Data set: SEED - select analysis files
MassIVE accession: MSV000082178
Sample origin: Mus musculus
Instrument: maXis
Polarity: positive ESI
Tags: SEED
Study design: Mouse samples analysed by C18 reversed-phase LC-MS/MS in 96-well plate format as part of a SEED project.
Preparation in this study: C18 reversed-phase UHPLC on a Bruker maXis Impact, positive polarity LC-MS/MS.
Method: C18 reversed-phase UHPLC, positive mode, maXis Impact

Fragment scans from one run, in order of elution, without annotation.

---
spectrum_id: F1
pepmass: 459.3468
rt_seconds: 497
masses: [134.9813,161.1310,165.0905,166.0940,177.0926,191.0088,205.1242,219.1399,457.2706,457.3483]
heights: [41,37,274,38,36,75,39,36,211,1000]

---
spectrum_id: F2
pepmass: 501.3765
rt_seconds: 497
masses: [372.2194,393.3537,499.3332,501.3776]
heights: [83,35,247,1000]

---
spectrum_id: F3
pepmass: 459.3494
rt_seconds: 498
masses: [134.9821,162.0213,163.1129,165.0912,166.0928,191.0023,205.1211,457.2687,457.3511]
heights: [44,51,36,215,73,44,42,319,1000]

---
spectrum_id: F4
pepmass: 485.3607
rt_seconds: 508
masses: [483.3782,485.3607]
heights: [67,1000]

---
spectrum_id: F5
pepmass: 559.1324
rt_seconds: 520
masses: [164.0086,223.0652,226.0450,227.0389,300.0613,301.0627,355.0696,356.0673,357.0660,557.2554,559.1306]
heights: [46,116,42,38,56,100,42,42,136,42,1000]

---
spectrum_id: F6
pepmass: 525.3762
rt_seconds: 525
masses: [460.8137,523.3622,525.3766]
heights: [48,138,1000]

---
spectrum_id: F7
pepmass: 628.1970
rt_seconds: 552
masses: [167.0578,223.0639,224.0670,225.0429,281.0513,285.0101,286.0131,299.0618,300.0624,301.0598,355.0722,356.0719,357.0690,359.0298,360.0280,371.1024,373.0869,429.0846]
heights: [78,654,150,254,117,388,96,595,133,81,1000,356,172,299,86,227,96,99]

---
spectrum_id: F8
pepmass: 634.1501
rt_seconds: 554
masses: [223.0636,224.0665,225.0482,285.0089,286.0124,288.0089,299.0606,300.0603,301.0608,302.0630,355.0712,356.0745,357.0682,358.0705,359.0328,361.0265,373.0954,634.1520]
heights: [96,88,67,65,58,41,75,56,79,67,116,153,175,108,50,51,44,1000]

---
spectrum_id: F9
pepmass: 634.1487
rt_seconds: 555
masses: [224.0702,225.0617,227.0440,287.0103,301.0577,309.2844,355.0795,356.0722,357.0679,358.0672,359.0655,361.0306,631.4073,634.1498]
heights: [121,214,128,152,142,113,144,131,400,194,220,180,111,1000]

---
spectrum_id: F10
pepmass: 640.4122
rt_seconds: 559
masses: [87.0448,203.1256,617.4092,640.4134]
heights: [98,57,47,1000]

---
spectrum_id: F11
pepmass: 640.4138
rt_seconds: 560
masses: [87.0443,617.4100,617.9013,640.4091]
heights: [168,103,48,1000]

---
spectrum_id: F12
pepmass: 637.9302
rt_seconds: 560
masses: [87.0449,322.8757,617.3945,635.1500,636.1525]
heights: [1000,276,276,669,385]

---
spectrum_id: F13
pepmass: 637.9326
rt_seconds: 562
masses: [87.0443,158.9652,203.1203,635.1489,636.1558]
heights: [1000,293,257,492,417]

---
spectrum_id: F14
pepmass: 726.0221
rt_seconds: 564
masses: [80.0226,117.0921,157.1063,233.1722]
heights: [969,1000,612,690]

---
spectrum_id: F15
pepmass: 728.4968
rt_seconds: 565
masses: [726.5521,728.4985]
heights: [61,1000]

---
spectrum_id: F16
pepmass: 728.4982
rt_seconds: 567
masses: [117.0916,175.1353,389.2466,726.5473,728.4991]
heights: [48,70,51,162,1000]

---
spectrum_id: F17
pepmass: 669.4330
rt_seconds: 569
masses: [87.0445,599.4264,646.4406,669.4329]
heights: [183,89,59,1000]

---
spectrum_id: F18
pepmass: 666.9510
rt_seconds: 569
masses: [87.0428,203.1267,646.4269]
heights: [1000,453,856]

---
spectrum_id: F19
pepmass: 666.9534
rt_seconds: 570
masses: [87.0449,203.1275,599.4271,646.4348,646.9365,665.4401]
heights: [1000,246,222,266,333,192]

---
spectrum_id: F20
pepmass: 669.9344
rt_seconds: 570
masses: [87.0444,203.1236,646.4312,646.9266,669.9350]
heights: [320,55,72,72,1000]

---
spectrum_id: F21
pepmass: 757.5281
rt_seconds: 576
masses: [117.0902,175.1376,621.4205,757.5254]
heights: [57,66,35,1000]

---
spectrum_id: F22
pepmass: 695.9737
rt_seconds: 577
masses: [87.0438,88.0501,226.9541,675.4491]
heights: [1000,193,184,270]

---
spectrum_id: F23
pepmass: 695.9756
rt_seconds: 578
masses: [87.0436,117.0895,200.1254,233.1762,505.3354,675.4575,675.9589,693.4827]
heights: [1000,327,219,204,204,275,476,229]

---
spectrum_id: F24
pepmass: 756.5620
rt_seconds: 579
masses: [87.0471,117.0901,157.1021,175.1315,184.0731,447.2992,505.3334,679.4585,756.5590]
heights: [32,27,22,34,23,51,26,23,1000]

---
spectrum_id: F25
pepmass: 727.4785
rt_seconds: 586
masses: [87.0453,203.1277,705.4808,725.1519,725.4938,725.8331,727.4752]
heights: [206,82,48,137,145,162,1000]

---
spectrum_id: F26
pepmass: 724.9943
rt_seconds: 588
masses: [87.0440,88.0497,200.1230,203.1298,704.4665,704.9615,706.4943,722.4886]
heights: [1000,134,166,201,310,132,138,137]

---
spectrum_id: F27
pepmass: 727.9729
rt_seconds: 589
masses: [87.0438,203.1264,704.4592,704.9742,706.8240,724.8193,725.1342,725.2474,725.4913,725.8237,726.1656,727.9755]
heights: [97,31,25,61,26,29,36,28,111,121,26,1000]

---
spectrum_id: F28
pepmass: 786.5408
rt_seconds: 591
masses: [117.0907,157.1101,175.1340,233.1743,331.2171,447.2885,505.3358,621.4204,783.1874,783.5352,783.8792,784.2061,784.5455,786.5396]
heights: [70,38,53,52,49,45,36,38,36,70,233,130,145,1000]

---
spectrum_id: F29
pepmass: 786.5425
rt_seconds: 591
masses: [117.0896,184.0733,389.2454,447.2879,505.3357,679.4705,783.5289,783.8788,784.2083,784.5567,784.8978,786.5404]
heights: [78,43,45,44,52,48,161,262,181,83,50,1000]

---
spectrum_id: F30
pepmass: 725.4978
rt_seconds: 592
masses: [87.0439,99.0800,417.2448,533.3323,704.4747,722.4792,725.4969]
heights: [728,153,144,135,167,163,1000]

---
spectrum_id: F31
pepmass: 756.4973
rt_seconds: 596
masses: [87.0437,203.1299,756.4920]
heights: [161,55,1000]

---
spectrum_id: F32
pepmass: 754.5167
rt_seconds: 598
masses: [87.0444,145.0859,175.1322,203.1291,341.1957,415.3163,416.3222]
heights: [1000,196,130,218,135,492,165]

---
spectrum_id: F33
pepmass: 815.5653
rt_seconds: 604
masses: [117.0928,175.1313,186.1250,215.1462,389.2482,415.3166,447.2950,505.3344,621.4005,679.4662,680.4606,737.4998,795.5284,815.5627]
heights: [62,34,61,34,37,60,57,76,35,60,30,48,27,1000]

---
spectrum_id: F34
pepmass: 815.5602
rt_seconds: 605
masses: [117.0908,331.2079,389.2489,447.2915,506.3402,563.3786,621.4203,679.4602,737.5137,815.5627]
heights: [59,34,48,77,55,68,36,43,43,1000]

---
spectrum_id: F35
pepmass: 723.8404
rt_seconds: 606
masses: [87.0403,117.0889,157.1006,267.1745,380.2339,389.2502,409.7785,438.2929,447.2892,467.3120,505.3383,525.3505,554.3804,621.4178,679.4732,680.4623,720.9824,721.5063]
heights: [479,484,623,644,500,835,771,910,1000,590,559,468,505,564,851,532,596,542]

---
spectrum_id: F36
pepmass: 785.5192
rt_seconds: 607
masses: [87.0447,117.0900,145.0844,200.1225,203.1279,409.7751,725.8381,783.0353,783.5455,783.8732,785.5178]
heights: [180,43,54,35,98,41,43,51,182,316,1000]

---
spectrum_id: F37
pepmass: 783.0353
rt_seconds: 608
masses: [87.0444,99.0817,117.0891,175.1323,200.1252,203.1290,233.1793,447.2985,467.3065,781.5322]
heights: [1000,186,324,292,154,271,156,161,143,140]

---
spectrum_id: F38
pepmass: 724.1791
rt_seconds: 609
masses: [87.0447,117.0910,175.1333,186.1235,197.1134,371.2426,389.2545,409.2680,438.2893,438.7819,447.2954,467.3121,496.3242,505.3311,525.3510,555.3838,563.3765,722.5555]
heights: [386,469,359,485,276,353,334,503,837,368,635,279,577,543,350,341,350,1000]

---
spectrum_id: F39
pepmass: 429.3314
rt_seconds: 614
masses: [80.9479,90.9771,158.9641,179.1083,427.3049,429.3314]
heights: [34,64,42,40,106,1000]

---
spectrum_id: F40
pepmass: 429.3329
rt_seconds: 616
masses: [90.9775,149.0950,158.9635,159.1161,163.1122,165.0917,177.0924,191.1075,205.1237,427.3040,429.3313]
heights: [81,63,59,51,45,181,68,37,60,174,1000]

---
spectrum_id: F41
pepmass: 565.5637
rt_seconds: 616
masses: [158.9652,226.9567,281.2996,282.2801,283.2853,299.3071,300.3088,309.3270,310.3118,311.3141,312.3145,327.3369,328.3393,429.2878,429.3315,430.3363,563.3785,565.5654]
heights: [88,55,110,973,249,234,50,204,1000,262,67,317,57,86,871,290,119,184]

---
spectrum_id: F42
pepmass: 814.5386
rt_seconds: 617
masses: [87.0451,88.0485,200.1233,203.1294,417.2508,707.4586,814.5352]
heights: [208,27,50,121,31,27,1000]

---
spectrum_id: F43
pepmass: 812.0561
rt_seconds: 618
masses: [87.0443,175.1315,200.1236,203.1280,341.1814,417.2404,429.3280,531.3228,591.3743,812.0624]
heights: [1000,151,285,457,123,131,174,143,137,150]

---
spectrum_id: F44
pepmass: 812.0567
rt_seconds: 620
masses: [87.0446,117.0932,200.1208,229.1449,261.1719,429.3351,564.5052,591.3695,812.0674]
heights: [1000,137,183,227,121,137,151,116,151]

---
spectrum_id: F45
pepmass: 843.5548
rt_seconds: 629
masses: [81.0321,87.0437,200.1221,203.1288,216.9213,233.1757,261.1659,399.2332,533.3322,820.5449,821.0487,841.0845,843.5561]
heights: [25,244,48,52,28,29,52,29,29,33,25,35,1000]

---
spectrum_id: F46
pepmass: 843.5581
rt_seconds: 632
masses: [87.0447,203.1296,261.1701,417.2489,841.0785,843.5607]
heights: [157,107,43,39,43,1000]

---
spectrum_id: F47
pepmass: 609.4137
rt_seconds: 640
masses: [87.0451,117.0908,233.1760,389.2508,471.3430,496.8330,563.3707,609.4176]
heights: [50,48,75,51,55,48,58,1000]

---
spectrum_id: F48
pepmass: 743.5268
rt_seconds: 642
masses: [87.0436,117.0912,200.1226,233.1777,389.2558,438.7954,447.2982,467.3159,495.3258,496.8374,525.3456,563.3728,578.5128,579.5208,728.8234,737.5071,741.4900]
heights: [1000,274,399,258,318,513,289,541,245,550,572,425,943,346,258,412,465]

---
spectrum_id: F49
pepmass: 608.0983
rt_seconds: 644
masses: [216.9218,226.9533,380.2482,389.2559,409.2681,447.2965,505.3257,563.3779,605.4061,606.4354]
heights: [373,627,397,642,691,490,652,706,1000,382]

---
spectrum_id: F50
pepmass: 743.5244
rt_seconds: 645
masses: [87.0446,117.0922,157.1028,175.1359,200.1264,371.2424,389.2498,438.2911,467.3117,496.3311,525.3505,578.5131,584.4035,621.4149,679.4634,737.5040,738.4985,741.5031]
heights: [1000,641,404,493,408,516,592,413,650,753,399,426,430,592,413,525,462,632]

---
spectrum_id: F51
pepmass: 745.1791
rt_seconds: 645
masses: [81.0295,117.0902,226.9512,389.2543,438.7884,447.2943,466.2975,467.3157,496.8372,505.3339,525.3483,554.3729,563.3728,578.5151,621.4127,679.4650,737.4966,745.1821]
heights: [46,49,59,76,50,63,45,90,45,76,61,49,49,62,55,64,73,1000]

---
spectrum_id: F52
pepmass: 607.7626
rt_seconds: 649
masses: [175.1284,389.2490,447.2983,505.3295,563.3771,604.4069,605.3889,605.4247]
heights: [403,412,454,500,634,1000,500,426]

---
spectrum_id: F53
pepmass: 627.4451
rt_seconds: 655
masses: [117.0912,158.9639,216.1368,216.9208,223.0644,226.9535,355.0742,389.2462,409.2708,438.2905,447.2905,505.3339,563.3726,621.4089,624.0402,624.4446,624.9346,625.4232]
heights: [428,897,377,423,423,726,912,600,391,651,1000,377,507,484,354,381,386,456]

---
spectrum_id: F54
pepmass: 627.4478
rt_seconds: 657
masses: [90.9781,117.0910,158.9633,216.1367,216.9232,226.9530,351.2243,355.0710,371.2381,380.2486,389.2514,409.2752,438.7950,447.2923,448.2979,505.3321,563.3796,621.4222]
heights: [374,605,548,347,449,959,446,479,350,377,1000,388,521,432,326,833,564,469]

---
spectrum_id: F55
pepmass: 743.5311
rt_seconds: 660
masses: [99.0817,117.0918,175.1335,380.2490,409.2676,438.2944,438.7864,447.2954,467.3150,496.3321,496.8367,505.3363,506.3273,525.3610,554.8766,563.3765,621.4174,737.4957]
heights: [474,558,414,649,566,757,518,406,709,1000,585,642,454,562,410,666,693,833]

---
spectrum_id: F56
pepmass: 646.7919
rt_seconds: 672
masses: [117.0903,164.9224,175.1311,216.9247,226.9551,371.2422,380.2566,389.2491,409.2683,438.2853,438.7939,447.2921,467.3013,505.3340,554.3768,563.3784,621.4193,622.4199]
heights: [570,778,636,523,785,341,589,457,560,705,430,1000,387,831,460,454,738,460]

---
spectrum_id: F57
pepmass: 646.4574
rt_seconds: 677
masses: [87.0444,117.0909,157.1051,164.9215,175.1332,226.9527,380.2411,389.2533,409.2682,438.2863,438.7921,447.2932,467.3022,496.3288,505.3364,554.8789,563.3820,621.4198]
heights: [437,971,528,614,871,399,622,1000,437,574,622,941,550,442,820,421,641,957]

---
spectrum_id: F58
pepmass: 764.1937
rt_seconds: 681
masses: [87.0428,158.9636,175.1310,186.1237,203.1267,216.9194,218.9220,226.9516,352.9002,362.9274,380.7529,409.2683,447.2921,496.3234,525.8484,679.4650,762.5206,764.1870]
heights: [75,140,61,57,82,73,68,180,70,66,60,127,73,98,60,124,93,1000]

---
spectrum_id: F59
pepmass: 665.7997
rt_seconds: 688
masses: [117.0923,158.9647,175.1344,226.9519,233.1777,351.2298,371.2415,380.2472,389.2520,409.2665,438.2900,438.7883,447.2957,467.3023,496.3282,505.3357,621.4180,663.4177]
heights: [194,360,148,1000,162,217,203,166,263,154,147,125,251,223,157,294,189,187]

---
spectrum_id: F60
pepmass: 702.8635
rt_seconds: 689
masses: [90.9745,158.9641,216.9232,226.9518,294.9364,362.9222,669.9319,699.4444,699.9607,701.1345]
heights: [73,290,61,1000,166,97,57,77,66,68]
